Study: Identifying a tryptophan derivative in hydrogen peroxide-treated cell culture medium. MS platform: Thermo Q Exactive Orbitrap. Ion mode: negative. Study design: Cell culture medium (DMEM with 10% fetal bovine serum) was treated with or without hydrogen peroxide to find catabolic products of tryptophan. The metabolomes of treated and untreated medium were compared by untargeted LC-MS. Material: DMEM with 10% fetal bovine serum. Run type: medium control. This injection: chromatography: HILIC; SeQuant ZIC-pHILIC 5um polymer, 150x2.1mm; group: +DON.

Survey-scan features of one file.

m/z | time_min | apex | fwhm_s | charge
163.062 | 10.53 | 9.6e4 | 9 | -
121.051 | 10.53 | 7.5e4 | 11 | -
231.098 | 10.53 | 4.5e4 | 28 | -
318.069 | 10.53 | 4.4e4 | 19 | -
171.067 | 10.53 | 3.9e4 | 12 | -
177.040 | 10.53 | 3.4e4 | 26 | -
156.042 | 10.55 | 2.1e5 | 14 | -
350.031 | 10.55 | 1.9e5 | 21 | 1
125.000 | 10.55 | 1.3e5 | 18 | -
98.983 | 10.55 | 1.3e5 | 9 | -
409.987 | 10.55 | 1.3e5 | 18 | -
242.010 | 10.55 | 1.1e5 | 12 | -
181.026 | 10.55 | 7.8e4 | 16 | -
195.100 | 10.55 | 6.9e4 | 12 | -
468.105 | 10.55 | 5.7e4 | 9 | -
513.996 | 10.55 | 4.7e4 | 14 | -
167.011 | 10.55 | 4.2e4 | 14 | -
302.101 | 10.55 | 3.7e4 | 11 | -
80.824 | 10.55 | 3.6e4 | 15 | -
413.980 | 10.55 | 3.5e4 | 12 | -
72.930 | 10.55 | 3.2e4 | 18 | -
133.887 | 10.55 | 3.0e4 | 27 | -
186.999 | 10.55 | 2.8e4 | 29 | -
609.133 | 10.55 | 2.2e4 | 17 | -
226.048 | 10.59 | 1.7e5 | 12 | -
472.137 | 10.59 | 1.7e5 | 12 | -
152.995 | 10.59 | 1.5e5 | 12 | -
806.281 | 10.59 | 1.5e5 | 10 | 1
78.958 | 10.59 | 1.0e5 | 12 | -
241.072 | 10.59 | 9.9e4 | 12 | -
174.985 | 10.59 | 8.9e4 | 35 | -
585.154 | 10.59 | 8.3e4 | 10 | -
383.101 | 10.59 | 6.8e4 | 11 | -
354.073 | 10.59 | 6.4e4 | 12 | -
158.039 | 10.59 | 6.0e4 | 17 | -
243.077 | 10.59 | 5.9e4 | 18 | -
328.049 | 10.59 | 5.7e4 | 11 | -
587.150 | 10.59 | 5.1e4 | 9 | -
112.922 | 10.59 | 5.0e4 | 33 | -
474.133 | 10.59 | 4.8e4 | 10 | -
72.953 | 10.59 | 4.7e4 | 21 | -
729.241 | 10.59 | 4.7e4 | 9 | -
575.199 | 10.59 | 4.4e4 | 9 | -
146.966 | 10.59 | 4.3e4 | 17 | -
208.040 | 10.59 | 4.2e4 | 12 | -
428.110 | 10.59 | 4.2e4 | 9 | -
513.199 | 10.59 | 4.1e4 | 10 | -
140.001 | 10.59 | 4.0e4 | 17 | -
68.359 | 10.59 | 3.9e4 | 7 | -
233.043 | 10.59 | 3.8e4 | 24 | -
230.020 | 10.59 | 3.0e4 | 11 | -
125.040 | 10.59 | 3.0e4 | 11 | -
354.025 | 10.59 | 2.7e4 | 19 | -
114.754 | 10.59 | 2.7e4 | 11 | -
138.859 | 10.59 | 2.5e4 | 40 | -
480.122 | 10.59 | 2.5e4 | 15 | -
115.444 | 10.59 | 2.4e4 | 32 | -
125.041 | 10.59 | 2.4e4 | 7 | -
143.525 | 10.59 | 2.3e4 | 9 | -
288.957 | 10.59 | 2.2e4 | 7 | -
462.990 | 10.62 | 2.4e5 | 14 | 1
299.986 | 10.62 | 2.4e5 | 14 | -
356.983 | 10.62 | 1.7e5 | 17 | -
242.012 | 10.62 | 1.6e5 | 7 | -
305.977 | 10.62 | 1.5e5 | 14 | -
466.984 | 10.62 | 1.1e5 | 14 | -
317.112 | 10.62 | 1.0e5 | 9 | -
370.089 | 10.62 | 8.2e4 | 12 | -
411.983 | 10.62 | 7.5e4 | 14 | -
204.030 | 10.62 | 7.3e4 | 22 | -
517.990 | 10.62 | 6.4e4 | 16 | -
458.996 | 10.62 | 6.0e4 | 16 | -
195.002 | 10.62 | 5.6e4 | 16 | -
228.064 | 10.62 | 5.4e4 | 21 | -
307.974 | 10.62 | 5.3e4 | 12 | -
96.917 | 10.62 | 5.1e4 | 22 | -
214.860 | 10.62 | 5.0e4 | 10 | -
330.046 | 10.62 | 4.9e4 | 9 | -
383.050 | 10.62 | 4.5e4 | 10 | -
131.070 | 10.62 | 4.5e4 | 42 | -
233.950 | 10.62 | 4.4e4 | 11 | -
204.033 | 10.62 | 4.0e4 | 10 | -
353.545 | 10.62 | 4.0e4 | 28 | -
118.482 | 10.62 | 3.9e4 | 15 | -
898.733 | 10.62 | 3.8e4 | 26 | -
381.052 | 10.62 | 3.8e4 | 10 | -
419.355 | 10.62 | 3.8e4 | 9 | -
335.551 | 10.62 | 3.4e4 | 9 | -
519.987 | 10.62 | 3.3e4 | 17 | -
405.992 | 10.62 | 3.3e4 | 15 | -
317.995 | 10.62 | 3.2e4 | 9 | -
182.848 | 10.62 | 3.1e4 | 9 | -
142.843 | 10.62 | 3.1e4 | 10 | -
78.170 | 10.62 | 2.9e4 | 7 | -
197.039 | 10.62 | 2.7e4 | 11 | -
142.845 | 10.62 | 2.7e4 | 10 | -
72.627 | 10.62 | 2.6e4 | 7 | -
168.042 | 10.65 | 2.2e5 | 16 | -
106.922 | 10.65 | 2.0e5 | 17 | -
199.970 | 10.65 | 1.8e5 | 17 | -
354.986 | 10.65 | 1.8e5 | 14 | -
165.040 | 10.65 | 1.6e5 | 16 | -
108.919 | 10.65 | 1.5e5 | 21 | -
252.973 | 10.65 | 1.2e5 | 16 | -
127.942 | 10.65 | 1.2e5 | 19 | -
329.483 | 10.65 | 1.0e5 | 9 | -
91.966 | 10.65 | 9.3e4 | 20 | -
328.484 | 10.65 | 8.7e4 | 11 | -
407.990 | 10.65 | 8.4e4 | 16 | -
330.482 | 10.65 | 7.8e4 | 16 | -
358.980 | 10.65 | 7.8e4 | 16 | -
110.916 | 10.65 | 6.9e4 | 21 | -
352.989 | 10.65 | 6.5e4 | 14 | -
319.091 | 10.65 | 6.2e4 | 14 | -
144.066 | 10.65 | 5.6e4 | 41 | -
331.480 | 10.65 | 5.3e4 | 12 | -
95.985 | 10.65 | 5.1e4 | 30 | -
231.952 | 10.65 | 4.7e4 | 17 | -
355.985 | 10.65 | 4.6e4 | 19 | -
279.344 | 10.65 | 4.4e4 | 16 | -
176.952 | 10.65 | 4.4e4 | 25 | -
164.892 | 10.65 | 3.9e4 | 14 | -
628.524 | 10.65 | 3.8e4 | 23 | -
187.001 | 10.65 | 3.4e4 | 26 | -
316.115 | 10.65 | 3.4e4 | 12 | -
171.833 | 10.65 | 3.1e4 | 25 | -
68.400 | 10.65 | 2.5e4 | 10 | -
87.008 | 10.68 | 2.1e5 | 49 | -
103.998 | 10.68 | 1.7e5 | 17 | -
460.993 | 10.68 | 1.6e5 | 19 | -
173.081 | 10.68 | 1.1e5 | 23 | -
215.204 | 10.68 | 9.9e4 | 16 | -
515.993 | 10.68 | 6.1e4 | 19 | -
357.982 | 10.68 | 5.3e4 | 12 | -
99.008 | 10.68 | 5.0e4 | 22 | -
178.949 | 10.68 | 4.9e4 | 23 | -
114.752 | 10.68 | 4.5e4 | 16 | -
327.486 | 10.68 | 4.1e4 | 17 | -
144.991 | 10.68 | 3.7e4 | 19 | -
468.981 | 10.68 | 3.6e4 | 12 | -
325.126 | 10.68 | 3.5e4 | 19 | -
353.548 | 10.68 | 3.3e4 | 22 | -
100.564 | 10.68 | 2.6e4 | 27 | -
180.946 | 10.68 | 2.5e4 | 26 | -
348.108 | 10.71 | 2.4e5 | 10 | -
698.081 | 10.71 | 2.2e5 | 13 | 1
142.050 | 10.71 | 1.5e5 | 26 | -
130.050 | 10.71 | 1.3e5 | 22 | -
214.861 | 10.71 | 1.0e5 | 9 | -
215.205 | 10.71 | 9.3e4 | 13 | -
350.105 | 10.71 | 9.0e4 | 12 | -
96.917 | 10.71 | 8.4e4 | 5 | -
97.021 | 10.71 | 8.2e4 | 10 | -
110.984 | 10.71 | 6.7e4 | 22 | -
171.065 | 10.71 | 6.6e4 | 20 | -
113.007 | 10.71 | 6.5e4 | 11 | -
576.032 | 10.71 | 6.1e4 | 12 | -
311.128 | 10.71 | 5.2e4 | 12 | -
349.072 | 10.71 | 4.3e4 | 24 | -
72.953 | 10.71 | 3.7e4 | 8 | -
218.040 | 10.71 | 3.6e4 | 27 | -
117.041 | 10.71 | 3.5e4 | 17 | -
98.912 | 10.71 | 3.4e4 | 10 | -
226.269 | 10.71 | 3.3e4 | 27 | -
157.131 | 10.71 | 2.7e4 | 22 | -
162.019 | 10.71 | 2.7e4 | 16 | -
152.046 | 10.71 | 2.5e4 | 27 | -
88.387 | 10.71 | 2.4e4 | 22 | -
156.024 | 10.74 | 2.6e5 | 9 | -
286.073 | 10.74 | 2.5e5 | 22 | -
159.065 | 10.74 | 1.8e5 | 24 | -
216.972 | 10.74 | 1.6e5 | 14 | -
98.948 | 10.74 | 1.5e5 | 14 | -
159.037 | 10.74 | 1.2e5 | 9 | -
192.089 | 10.74 | 1.2e5 | 10 | -
128.900 | 10.74 | 9.3e4 | 44 | -
100.970 | 10.74 | 9.3e4 | 40 | -
662.104 | 10.74 | 7.7e4 | 16 | -
119.047 | 10.74 | 7.6e4 | 10 | -
112.963 | 10.74 | 7.3e4 | 24 | -
105.018 | 10.74 | 7.1e4 | 19 | -
110.925 | 10.74 | 6.8e4 | 44 | -
77.027 | 10.74 | 6.0e4 | 10 | -
127.014 | 10.74 | 5.1e4 | 24 | -
138.019 | 10.74 | 4.6e4 | 28 | -
123.036 | 10.74 | 4.2e4 | 7 | -
72.931 | 10.74 | 4.0e4 | 19 | -
129.018 | 10.74 | 3.8e4 | 32 | -
113.060 | 10.74 | 3.2e4 | 30 | -
80.974 | 10.74 | 3.0e4 | 25 | -
140.071 | 10.74 | 3.0e4 | 54 | -
216.094 | 10.74 | 2.8e4 | 25 | -
179.034 | 10.74 | 2.7e4 | 34 | -
112.051 | 10.74 | 2.4e4 | 10 | -
164.011 | 10.74 | 2.3e4 | 10 | -
118.027 | 10.77 | 2.3e5 | 7 | -
194.045 | 10.77 | 2.1e5 | 12 | -
168.035 | 10.77 | 1.8e5 | 10 | -
122.057 | 10.77 | 1.4e5 | 10 | -
88.003 | 10.77 | 1.1e5 | 19 | -
320.039 | 10.77 | 1.1e5 | 20 | -
73.028 | 10.77 | 1.1e5 | 48 | -
190.014 | 10.77 | 1.0e5 | 16 | -
157.050 | 10.77 | 1.0e5 | 22 | -
324.046 | 10.77 | 8.4e4 | 20 | -
118.072 | 10.77 | 8.1e4 | 7 | -
198.954 | 10.77 | 8.1e4 | 8 | -
252.941 | 10.77 | 7.5e4 | 10 | -
540.055 | 10.77 | 7.5e4 | 13 | -
122.063 | 10.77 | 5.0e4 | 8 | -
112.998 | 10.77 | 4.8e4 | 20 | -
146.024 | 10.77 | 4.5e4 | 52 | -
130.897 | 10.77 | 2.7e4 | 8 | -
170.081 | 10.77 | 2.6e4 | 23 | -
78.294 | 10.77 | 2.5e4 | 27 | -
298.114 | 10.79 | 2.6e5 | 10 | -
116.034 | 10.79 | 2.5e5 | 28 | -
126.903 | 10.79 | 1.7e5 | 41 | -
209.934 | 10.79 | 1.5e5 | 11 | -
102.019 | 10.79 | 1.5e5 | 23 | -
176.009 | 10.79 | 1.4e5 | 10 | -
306.100 | 10.79 | 1.2e5 | 10 | -
347.075 | 10.79 | 1.0e5 | 38 | -
80.916 | 10.79 | 9.1e4 | 33 | -
288.909 | 10.79 | 7.1e4 | 11 | -
241.029 | 10.79 | 6.9e4 | 15 | -
282.033 | 10.79 | 6.9e4 | 11 | -
158.081 | 10.79 | 6.0e4 | 22 | -
227.951 | 10.79 | 6.0e4 | 10 | -
178.006 | 10.79 | 5.1e4 | 10 | -
229.948 | 10.79 | 4.7e4 | 8 | -
211.973 | 10.79 | 4.4e4 | 10 | -
258.921 | 10.79 | 4.0e4 | 4 | -
905.076 | 10.79 | 3.7e4 | 27 | -
164.835 | 10.79 | 3.5e4 | 13 | -
184.061 | 10.79 | 3.1e4 | 18 | -
882.022 | 10.79 | 3.0e4 | 8 | -
136.039 | 10.79 | 2.6e4 | 48 | -
191.974 | 10.79 | 2.6e4 | 8 | -
154.086 | 10.79 | 2.4e4 | 33 | -
93.629 | 10.79 | 2.3e4 | 6 | -
245.043 | 10.82 | 2.2e5 | 12 | -
216.972 | 10.82 | 1.6e5 | 5 | -
217.088 | 10.82 | 1.5e5 | 17 | -
361.008 | 10.82 | 1.4e5 | 10 | -
137.023 | 10.82 | 1.2e5 | 34 | -
330.919 | 10.82 | 1.1e5 | 8 | -
108.936 | 10.82 | 1.0e5 | 14 | -
129.031 | 10.82 | 8.9e4 | 22 | -
232.924 | 10.82 | 8.5e4 | 10 | -
131.045 | 10.82 | 8.4e4 | 11 | -
257.078 | 10.82 | 8.1e4 | 8 | -
312.909 | 10.82 | 7.7e4 | 8 | -
92.959 | 10.82 | 6.6e4 | 11 | -
247.040 | 10.82 | 6.4e4 | 14 | -
187.097 | 10.82 | 6.3e4 | 24 | -
303.125 | 10.82 | 5.8e4 | 6 | -
205.052 | 10.82 | 5.7e4 | 8 | -
94.201 | 10.82 | 5.2e4 | 10 | -
211.931 | 10.82 | 5.2e4 | 14 | -
152.871 | 10.82 | 5.1e4 | 24 | -
94.779 | 10.82 | 5.0e4 | 13 | -
270.065 | 10.82 | 4.7e4 | 9 | -
210.938 | 10.82 | 4.5e4 | 6 | -
212.928 | 10.82 | 4.3e4 | 14 | -
117.055 | 10.82 | 3.8e4 | 63 | -
171.102 | 10.82 | 3.8e4 | 61 | -
76.958 | 10.82 | 3.8e4 | 9 | -
213.970 | 10.82 | 3.4e4 | 11 | -
213.062 | 10.82 | 3.4e4 | 10 | -
809.273 | 10.82 | 3.3e4 | 8 | -
396.985 | 10.82 | 3.3e4 | 9 | -
823.940 | 10.82 | 3.3e4 | 13 | -
279.347 | 10.82 | 3.0e4 | 29 | -
207.861 | 10.82 | 3.0e4 | 6 | -
157.133 | 10.82 | 2.7e4 | 12 | -
127.075 | 10.82 | 2.3e4 | 33 | -
286.912 | 10.84 | 1.8e5 | 11 | -
260.980 | 10.84 | 1.6e5 | 19 | -
258.982 | 10.84 | 1.5e5 | 18 | -
84.950 | 10.84 | 1.3e5 | 20 | -
318.010 | 10.84 | 1.2e5 | 10 | -
175.060 | 10.84 | 1.1e5 | 17 | -
167.836 | 10.84 | 9.2e4 | 11 | -
199.049 | 10.84 | 8.5e4 | 12 | -
162.838 | 10.84 | 7.9e4 | 13 | -
78.918 | 10.84 | 6.9e4 | 40 | -
190.038 | 10.84 | 6.6e4 | 12 | -
229.025 | 10.84 | 5.1e4 | 23 | -
247.059 | 10.84 | 5.0e4 | 10 | -
154.868 | 10.84 | 4.2e4 | 9 | -
395.096 | 10.84 | 4.0e4 | 10 | -
91.039 | 10.84 | 3.9e4 | 11 | -
479.118 | 10.84 | 3.7e4 | 22 | -
185.081 | 10.84 | 3.6e4 | 34 | -
215.978 | 10.84 | 3.5e4 | 24 | -
72.992 | 10.84 | 3.4e4 | 30 | -
205.071 | 10.84 | 3.3e4 | 18 | -
118.951 | 10.84 | 3.0e4 | 8 | -
126.055 | 10.84 | 2.8e4 | 58 | -
227.201 | 10.84 | 2.8e4 | 22 | -
192.035 | 10.84 | 2.4e4 | 7 | -
96.951 | 10.87 | 2.0e5 | 9 | -
134.865 | 10.87 | 1.5e5 | 21 | -
136.862 | 10.87 | 1.4e5 | 22 | -
74.961 | 10.87 | 1.0e5 | 11 | -
160.841 | 10.87 | 9.0e4 | 13 | -
169.833 | 10.87 | 7.2e4 | 9 | -
272.054 | 10.87 | 5.8e4 | 10 | -
203.056 | 10.87 | 5.7e4 | 11 | -
189.076 | 10.87 | 4.4e4 | 9 | -
152.883 | 10.87 | 4.3e4 | 6 | -
150.886 | 10.87 | 4.1e4 | 9 | -
137.035 | 10.87 | 3.9e4 | 35 | -
170.792 | 10.87 | 3.9e4 | 9 | -
239.081 | 10.87 | 3.3e4 | 16 | -
170.873 | 10.87 | 3.3e4 | 10 | -
201.047 | 10.87 | 2.9e4 | 13 | -
178.822 | 10.87 | 2.9e4 | 10 | -
253.915 | 10.87 | 2.7e4 | 13 | -
197.807 | 10.90 | 1.9e5 | 10 | -
136.891 | 10.90 | 1.7e5 | 12 | -
199.804 | 10.90 | 8.1e4 | 12 | -
127.039 | 10.90 | 6.4e4 | 46 | -
135.894 | 10.90 | 4.8e4 | 12 | -
155.070 | 10.90 | 4.7e4 | 42 | -
78.756 | 10.90 | 4.3e4 | 9 | -
223.029 | 10.90 | 4.0e4 | 11 | -
110.933 | 10.90 | 3.7e4 | 14 | -
251.918 | 10.90 | 2.7e4 | 7 | -
214.017 | 10.90 | 2.6e4 | 7 | -
138.859 | 10.90 | 2.4e4 | 19 | -
155.065 | 10.92 | 2.1e5 | 23 | 1
376.102 | 10.92 | 1.5e5 | 12 | -
195.810 | 10.92 | 1.3e5 | 12 | -
87.044 | 10.92 | 6.9e4 | 62 | -
91.049 | 10.92 | 5.9e4 | 11 | -
164.071 | 10.92 | 5.7e4 | 43 | -
122.024 | 10.92 | 4.7e4 | 44 | -
154.096 | 10.92 | 2.8e4 | 14 | -
345.083 | 10.92 | 2.3e4 | 7 | -
236.077 | 10.95 | 2.6e5 | 20 | 1
84.008 | 10.95 | 2.4e5 | 115 | -
143.070 | 10.95 | 1.1e5 | 54 | -
115.075 | 10.95 | 1.1e5 | 177 | -
221.032 | 10.95 | 1.1e5 | 11 | -
212.021 | 10.95 | 6.6e4 | 14 | -
157.086 | 10.95 | 6.1e4 | 59 | -
122.084 | 10.95 | 5.9e4 | 99 | -
116.971 | 10.95 | 4.0e4 | 9 | -
199.170 | 10.95 | 3.3e4 | 31 | -
135.044 | 10.95 | 2.8e4 | 19 | -
291.775 | 10.95 | 2.8e4 | 11 | -
76.011 | 10.95 | 2.7e4 | 34 | -
128.971 | 10.95 | 2.7e4 | 6 | -
130.086 | 10.97 | 2.4e5 | 274 | 1
80.964 | 10.97 | 1.9e5 | 38 | -
293.010 | 10.97 | 1.7e5 | 17 | -
103.039 | 10.97 | 8.1e4 | 118 | -
171.138 | 10.97 | 7.7e4 | 51 | -
295.007 | 10.97 | 6.5e4 | 17 | -
116.927 | 10.97 | 3.5e4 | 8 | -
120.069 | 10.97 | 3.3e4 | 55 | -
237.015 | 10.97 | 2.6e4 | 8 | -
110.071 | 10.97 | 2.4e4 | 19 | -
199.076 | 10.97 | 2.2e4 | 47 | -
162.069 | 10.99 | 2.1e5 | 14 | -
241.012 | 10.99 | 1.9e5 | 9 | -
185.055 | 10.99 | 1.2e5 | 8 | -
141.003 | 10.99 | 1.1e5 | 11 | 1
162.076 | 10.99 | 8.5e4 | 27 | -
156.981 | 10.99 | 7.3e4 | 9 | -
176.043 | 10.99 | 7.3e4 | 9 | -
201.038 | 10.99 | 5.5e4 | 10 | -
94.996 | 10.99 | 5.3e4 | 14 | -
263.018 | 10.99 | 4.6e4 | 17 | -
100.056 | 10.99 | 4.1e4 | 20 | -
155.058 | 10.99 | 3.2e4 | 23 | -
97.028 | 10.99 | 2.7e4 | 16 | -
94.963 | 10.99 | 2.6e4 | 11 | -
257.819 | 10.99 | 2.3e4 | 7 | -
337.039 | 10.99 | 2.3e4 | 13 | -
343.137 | 11.01 | 2.4e5 | 11 | 1
141.016 | 11.01 | 1.4e5 | 11 | -
85.028 | 11.01 | 1.2e5 | 16 | -
270.095 | 11.01 | 1.0e5 | 13 | -
153.016 | 11.01 | 9.8e4 | 8 | -
149.045 | 11.01 | 8.0e4 | 11 | -
91.039 | 11.01 | 6.5e4 | 11 | -
129.091 | 11.01 | 5.5e4 | 75 | -
381.102 | 11.01 | 5.3e4 | 8 | -
125.023 | 11.01 | 4.0e4 | 16 | -
195.079 | 11.01 | 2.5e4 | 8 | -
334.126 | 11.03 | 1.7e5 | 11 | 1
163.035 | 11.03 | 4.8e4 | 21 | -
100.039 | 11.03 | 2.9e4 | 122 | -
416.142 | 11.03 | 2.4e4 | 8 | -
231.062 | 11.06 | 6.4e4 | 13 | -
547.170 | 11.06 | 6.3e4 | 10 | -
188.056 | 11.06 | 6.2e4 | 11 | -
